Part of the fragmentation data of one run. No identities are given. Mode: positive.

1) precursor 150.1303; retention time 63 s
moz: [91.056,106.066,107.076,116.930,116.954,120.081,134.097,134.942,135.104,135.945,136.104,137.112,148.112,150.128]
h: [16,12,10,11,10,15,44,12,100,14,20,11,10,22]

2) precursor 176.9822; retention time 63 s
moz: [94.934,110.927,122.949,131.976,136.974,138.955,140.961,150.956,156.963,157.962,158.970,168.971,174.976,176.980]
h: [16,18,70,16,20,25,74,15,81,38,80,43,53,100]

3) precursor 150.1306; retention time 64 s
moz: [103.057,104.048,106.067,110.974,116.929,118.067,120.080,132.081,132.961,134.097,134.947,135.103,136.108]
h: [12,15,20,11,14,13,15,4,8,50,13,100,15]

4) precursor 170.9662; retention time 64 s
moz: [100.956,106.963,108.019,115.966,116.931,124.977,133.980,134.942,135.009,136.933,142.980,152.952,152.988,163.964]
h: [14,16,13,34,42,18,48,100,13,17,18,26,19,15]

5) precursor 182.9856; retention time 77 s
moz: [60.982,97.954,97.971,115.969,120.977,122.058,124.974,133.980,142.985,143.980,144.032,160.992,164.975,180.950]
h: [16,18,28,19,19,17,35,60,100,17,21,21,17,18]

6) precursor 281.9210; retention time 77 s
moz: [147.086,152.056,178.966,218.922,224.902,227.885,227.950,244.916,245.896,251.929,262.930,263.906,266.897,269.919]
h: [25,25,23,23,23,29,24,38,100,24,27,99,26,28]

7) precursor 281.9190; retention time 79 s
moz: [174.961,205.047,206.898,211.874,215.896,227.884,233.908,255.888,261.913,263.905,264.900,269.932,271.957,272.919]
h: [24,22,22,21,21,32,19,25,28,100,22,22,20,19]

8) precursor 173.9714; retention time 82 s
moz: [106.965,107.966,112.959,115.968,116.964,124.972,133.979,135.938,136.936,138.954,142.985,145.953,156.963,157.962]
h: [49,20,20,58,22,39,100,28,34,41,61,20,49,27]

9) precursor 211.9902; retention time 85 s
moz: [97.960,115.969,116.964,124.974,133.978,134.942,142.985,144.984,152.950,163.963,168.923,170.961,172.967,178.919]
h: [29,38,15,73,100,19,64,16,23,25,32,21,27,17]

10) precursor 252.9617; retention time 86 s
moz: [118.000,138.959,152.951,182.939,198.931,200.929,213.924,214.935,216.937,218.934,222.948,234.948,236.948,239.911]
h: [22,20,32,29,22,36,19,23,28,39,20,100,46,23]

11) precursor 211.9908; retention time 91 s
moz: [98.959,106.964,115.967,124.972,133.980,134.943,134.982,142.984,145.952,156.917,167.915,170.959,179.950,192.959]
h: [25,26,32,67,100,27,28,71,27,23,28,47,23,23]

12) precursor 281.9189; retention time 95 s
moz: [184.839,194.908,226.907,230.932,233.920,237.877,239.927,241.115,245.898,249.943,251.916,253.898,263.905,264.909]
h: [13,13,21,14,14,18,14,13,42,15,15,17,100,19]

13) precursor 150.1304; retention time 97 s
moz: [94.067,100.950,104.007,114.922,117.156,120.081,120.108,121.094,134.097,134.944,135.104,136.109,142.976,150.129]
h: [20,14,13,14,18,38,15,16,33,32,100,16,17,39]

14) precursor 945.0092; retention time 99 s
moz: [327.007,643.987,657.925,707.224,749.680,755.784,768.812,773.675,832.621,879.815,942.717,945.005]
h: [26,12,24,25,22,23,22,21,23,23,21,100]

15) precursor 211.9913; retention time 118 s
moz: [115.969,116.932,124.973,133.980,134.978,142.986,151.924,152.950,155.973,161.922,163.965,164.023,200.949,205.874]
h: [42,26,44,100,19,48,19,27,18,20,18,19,22,20]

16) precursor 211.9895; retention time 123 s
moz: [96.993,97.957,101.949,106.963,115.970,116.929,124.973,133.979,134.939,142.986,143.982,152.954,168.924,172.970]
h: [22,23,18,25,53,20,48,100,15,74,16,15,16,21]

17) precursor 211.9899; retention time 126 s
moz: [97.959,106.964,115.968,124.974,125.975,129.947,133.979,135.974,142.986,145.949,152.952,168.926,170.964,200.945]
h: [34,33,81,91,20,19,100,30,87,20,22,21,19,36]

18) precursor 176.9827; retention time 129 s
moz: [92.917,120.955,122.948,131.976,134.945,138.960,139.954,140.961,150.954,156.962,158.972,168.965,174.983,176.982]
h: [14,22,48,14,16,27,13,46,17,48,77,16,37,100]

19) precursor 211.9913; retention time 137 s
moz: [97.959,106.965,115.968,124.972,125.974,133.980,134.941,134.977,142.987,143.982,152.949,163.959,172.973,199.112]
h: [26,31,28,89,22,100,37,23,45,23,31,24,41,22]

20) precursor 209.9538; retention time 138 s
moz: [88.952,97.958,106.964,115.967,124.974,133.978,134.047,142.986,152.953,154.952,168.924,170.961,174.974,194.912]
h: [16,32,24,35,100,58,16,27,29,16,26,16,15,25]

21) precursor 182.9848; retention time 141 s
moz: [88.954,97.958,115.970,124.973,133.981,134.943,135.938,138.950,138.985,140.036,141.950,142.986,163.967,170.961]
h: [26,41,19,33,100,21,20,19,19,20,19,52,24,20]

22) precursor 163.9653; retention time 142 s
moz: [97.958,106.963,107.965,115.970,116.967,123.947,124.973,133.978,134.943,137.962,138.963,142.983,143.992,152.957]
h: [30,46,19,34,36,20,94,83,21,19,31,100,20,23]

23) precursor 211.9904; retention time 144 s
moz: [88.954,97.959,106.963,115.969,116.932,117.944,124.974,133.978,134.943,140.135,142.985,143.984,168.922,178.925]
h: [47,21,53,29,24,16,75,79,26,17,100,26,31,26]

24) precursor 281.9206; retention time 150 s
moz: [136.058,154.952,203.913,227.884,230.929,235.893,243.903,244.918,246.890,261.915,263.906,264.903,269.919,279.912]
h: [35,25,23,44,35,25,23,37,37,43,100,32,33,23]

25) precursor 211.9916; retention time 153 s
moz: [106.961,116.931,118.938,124.975,126.974,133.979,134.943,142.986,152.954,154.987,163.962,172.969,173.965,200.947]
h: [40,27,24,58,29,100,37,30,24,24,24,38,23,25]

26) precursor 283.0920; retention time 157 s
moz: [136.061,194.905,200.950,212.923,216.918,227.884,229.916,245.896,259.911,262.918,263.905,269.919,278.941,280.933]
h: [100,9,10,15,9,13,9,19,10,17,28,11,9,9]

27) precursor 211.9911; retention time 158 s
moz: [106.964,115.968,116.930,124.974,133.981,142.983,143.987,156.962,172.967,173.928,184.947,191.943,200.944,201.947]
h: [17,17,13,76,100,24,14,13,13,19,14,18,15,13]

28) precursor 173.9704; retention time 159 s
moz: [88.956,89.950,106.965,115.967,116.935,124.974,133.978,138.952,139.949,142.959,142.984,153.967,154.955,156.962]
h: [14,12,16,21,13,45,34,61,28,13,22,13,23,100]

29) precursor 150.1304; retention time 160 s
moz: [102.952,108.083,116.931,120.081,121.090,134.098,135.104,135.942,136.105,138.057,143.839,148.109,150.128]
h: [14,12,14,39,12,64,100,11,27,13,9,12,42]

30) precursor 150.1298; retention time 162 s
moz: [107.075,116.933,120.081,121.950,121.989,133.975,134.097,134.944,135.067,135.106,136.109,137.114,150.126]
h: [10,8,19,4,7,13,51,10,8,100,15,9,29]

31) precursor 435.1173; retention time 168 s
moz: [136.064,173.084,216.099,238.102,287.135,288.861,317.688,317.859,319.141,366.872,387.362,389.853,393.149,395.683]
h: [100,18,21,25,19,23,21,19,20,30,22,19,24,20]

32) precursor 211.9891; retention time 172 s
moz: [106.963,109.103,115.965,116.932,124.979,125.971,133.978,134.940,142.984,152.950,172.968,173.930,180.928,202.949]
h: [21,22,33,21,38,23,100,49,96,26,24,21,21,25]

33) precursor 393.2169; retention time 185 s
moz: [180.131,219.856,220.932,226.073,259.923,269.919,276.161,296.871,307.859,312.914,324.862,356.877,379.657,393.212]
h: [20,20,18,22,19,17,17,20,20,20,22,17,18,100]

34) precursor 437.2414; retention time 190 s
moz: [110.071,162.914,211.929,236.046,336.380,336.895,338.116,355.395,366.881,369.842,378.410,379.006,412.347,437.237]
h: [12,12,12,12,11,12,11,11,11,12,11,13,11,100]

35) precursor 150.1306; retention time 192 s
moz: [82.944,100.955,106.066,107.072,120.081,121.084,133.980,134.097,134.941,135.104,136.077,136.110,148.110,150.130]
h: [7,7,7,6,26,6,7,40,7,100,6,11,7,26]

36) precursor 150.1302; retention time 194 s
moz: [94.068,118.932,120.083,133.103,133.830,134.098,134.941,134.981,135.104,135.171,135.968,136.107,148.120,150.129]
h: [9,12,31,11,10,87,14,12,100,10,11,19,11,27]

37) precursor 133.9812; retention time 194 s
moz: [96.952,97.959,106.964,115.972,116.933,119.991,120.080,120.098,121.088,124.974,133.980]
h: [17,21,34,39,17,25,21,19,21,50,100]

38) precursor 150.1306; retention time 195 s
moz: [107.065,108.079,119.073,120.081,121.088,134.098,134.947,135.105,135.150,135.996,136.108,138.095,148.114,150.128]
h: [6,7,7,28,7,55,6,100,7,6,21,6,6,21]

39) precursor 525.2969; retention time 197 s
moz: [129.063,136.079,152.068,199.106,283.146,294.899,317.185,365.814,403.336,418.821,423.944,453.279,459.362,466.564]
h: [78,86,74,70,75,70,96,77,70,86,81,64,81,100]

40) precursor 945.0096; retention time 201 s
moz: [81.009,209.013,341.230,447.994,507.521,752.625,781.183,792.426,811.634,830.687,932.796,945.005]
h: [13,20,26,25,36,21,16,22,27,23,38,100]

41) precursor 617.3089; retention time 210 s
moz: [159.090,195.080,396.732,406.142,439.847,465.813,467.679,486.731,537.847,600.296,608.320,608.786,614.328,617.304]
h: [27,21,20,22,20,20,20,36,25,20,21,28,22,100]

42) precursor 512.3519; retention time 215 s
moz: [116.070,143.118,171.114,199.183,212.184,229.156,239.176,284.197,285.198,288.878,298.212,371.815,395.481,397.280]
h: [14,33,100,17,10,13,15,80,20,12,10,12,14,11]

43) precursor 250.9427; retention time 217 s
moz: [135.980,155.971,157.022,158.928,166.998,184.936,201.944,210.960,214.918,216.927,216.949,218.954,230.910,234.950]
h: [23,26,24,32,26,21,22,21,37,39,27,24,24,100]

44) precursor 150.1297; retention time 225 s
moz: [88.011,103.053,106.063,117.072,119.072,120.081,133.089,134.097,134.942,135.104,136.105,136.940,138.955,150.129]
h: [6,12,7,8,7,30,6,44,7,100,13,11,6,17]

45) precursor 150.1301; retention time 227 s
moz: [103.051,106.067,107.075,116.935,118.063,119.075,120.081,121.088,134.097,135.105,136.107,139.095,148.115,150.128]
h: [5,5,5,5,5,11,19,5,47,100,25,6,10,15]

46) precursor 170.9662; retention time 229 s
moz: [88.952,97.954,107.907,115.967,116.930,118.938,124.975,127.972,133.978,134.945,136.940,151.015,152.957,170.963]
h: [19,24,19,47,47,22,22,20,61,100,25,22,28,40]

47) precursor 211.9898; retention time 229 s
moz: [115.965,124.976,125.969,133.979,134.944,142.985,143.985,144.982,151.992,164.924,165.923,172.970,190.982,199.925]
h: [32,28,23,100,56,37,44,22,22,23,25,23,24,22]

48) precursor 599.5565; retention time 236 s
moz: [201.037,303.128,339.163,413.317,441.485,455.825,460.416,461.844,468.838,479.877,487.421,544.291,546.871,599.552]
h: [15,14,16,17,16,19,27,15,15,20,23,18,17,100]

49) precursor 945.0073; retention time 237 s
moz: [204.088,321.160,559.302,653.760,672.424,747.147,757.902,760.688,790.700,812.398,813.578,877.749,912.724,945.002]
h: [31,25,33,24,58,32,33,25,25,32,25,30,29,100]

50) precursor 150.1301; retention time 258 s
moz: [96.074,104.049,105.059,106.067,107.073,108.074,115.052,116.932,120.081,121.085,133.982,134.097,135.104,136.109]
h: [6,8,9,12,7,5,7,8,18,6,6,66,100,38]

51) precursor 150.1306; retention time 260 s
moz: [91.053,93.064,106.067,107.053,118.069,120.082,121.089,124.091,133.085,134.098,135.104,136.108,138.095,150.128]
h: [10,8,10,10,7,34,8,10,8,70,100,8,8,17]

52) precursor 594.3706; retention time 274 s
moz: [104.106,132.104,157.077,291.193,379.146,444.224,444.853,523.785,558.337,559.341,576.350,577.363,578.343,594.363]
h: [33,47,14,14,13,17,14,16,70,27,100,48,14,26]

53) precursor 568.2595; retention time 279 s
moz: [226.897,231.173,241.174,249.184,277.181,278.184,279.184,351.219,352.227,364.210,383.241,384.242,429.792,566.332]
h: [14,17,15,37,100,30,25,52,46,20,38,18,15,13]

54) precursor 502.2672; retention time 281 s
moz: [121.105,144.072,168.979,359.093,389.347,390.841,394.868,399.847,437.251,478.286,478.758,486.253,489.297,495.261]
h: [82,71,79,73,89,96,79,77,100,78,84,71,81,81]

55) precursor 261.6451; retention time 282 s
moz: [95.089,105.073,150.070,168.093,173.131,201.097,208.105,216.192,222.137,226.121,242.073,244.136,245.149,253.136]
h: [90,60,59,61,65,56,63,56,64,56,78,100,58,90]

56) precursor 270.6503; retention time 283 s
moz: [105.069,107.085,145.103,163.049,184.085,195.086,198.088,204.131,206.032,222.139,226.121,235.127,244.131,250.863]
h: [64,66,58,41,42,42,41,66,42,52,58,41,100,49]

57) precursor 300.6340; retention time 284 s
moz: [134.944,151.010,199.104,222.936,226.888,230.131,235.125,244.132,253.137,259.866,262.136,264.131,271.928,292.118]
h: [43,48,42,47,51,47,43,98,100,45,41,43,42,47]

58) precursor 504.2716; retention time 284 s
moz: [144.068,211.151,240.171,240.192,344.798,358.935,359.863,392.341,424.252,433.837,452.166,486.256,488.254,502.462]
h: [31,31,30,31,30,40,33,30,34,32,32,89,46,100]

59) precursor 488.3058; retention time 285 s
moz: [179.044,223.058,308.844,314.875,342.942,358.905,409.060,409.922,410.329,413.269,414.087,418.961,470.294,488.299]
h: [8,7,7,7,8,6,7,7,7,9,10,8,14,100]

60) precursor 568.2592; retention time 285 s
moz: [173.032,184.075,249.185,250.188,260.066,277.180,278.185,279.192,345.127,351.143,351.220,351.288,431.187,565.270]
h: [17,32,18,12,12,100,20,15,12,13,65,14,15,19]

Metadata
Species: Acropora yongei
Acquired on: maXis
Material: coral tissue extract
Extract: 70% methanol
Method: C18 UPLC, positive ESI, maXis Q-TOF
Dataset: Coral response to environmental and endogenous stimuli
